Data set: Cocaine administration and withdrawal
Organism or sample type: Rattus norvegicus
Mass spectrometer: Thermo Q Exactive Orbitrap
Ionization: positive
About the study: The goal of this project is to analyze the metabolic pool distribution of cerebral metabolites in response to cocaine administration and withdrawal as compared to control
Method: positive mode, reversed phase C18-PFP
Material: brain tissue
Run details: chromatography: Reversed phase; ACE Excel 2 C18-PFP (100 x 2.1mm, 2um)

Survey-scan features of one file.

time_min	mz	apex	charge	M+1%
5.49	543.4	4.6e4	-	-
5.49	594.2	4.4e4	-	-
5.49	533.3	4.2e4	1	44
5.49	605.4	4.0e4	-	-
5.49	511.5	3.7e4	-	-
5.49	532.4	3.5e4	-	-
5.49	573.3	3.5e4	-	-
5.49	578.4	3.3e4	-	-
5.49	536.4	3.1e4	-	-
5.49	264.0	2.9e4	-	-
5.49	589.5	2.7e4	-	-
5.49	574.5	2.2e4	-	-
5.49	537.3	2.1e4	-	-
5.50	438.3	2.6e4	-	-
5.50	375.3	4.8e4	-	-
5.50	443.5	3.0e4	-	-
5.51	96.1	6.9e4	-	-
5.51	425.4	4.7e4	-	-
5.51	429.5	2.8e4	-	-
5.51	360.1	2.2e4	-	-
5.51	299.4	2.2e4	-	-
5.51	295.3	2.2e4	-	-
5.52	661.3	9.3e4	1	42
5.52	707.5	3.0e4	-	-
5.52	385.4	2.9e4	-	-
5.52	535.5	2.7e4	-	-
5.52	329.2	2.7e4	-	-
5.52	513.5	2.6e4	-	-
5.52	350.3	2.5e4	-	-
5.52	328.2	2.4e4	-	-
5.52	152.2	2.4e4	-	-
5.52	367.3	2.3e4	-	-
5.53	663.4	7.3e4	1	56
5.53	187.1	4.7e4	-	-
5.53	662.3	4.0e4	-	-
5.53	268.6	3.7e4	-	-
5.53	649.5	3.0e4	-	-
5.53	763.9	2.7e4	-	-
5.53	283.2	2.7e4	-	-
5.53	556.1	2.4e4	-	-
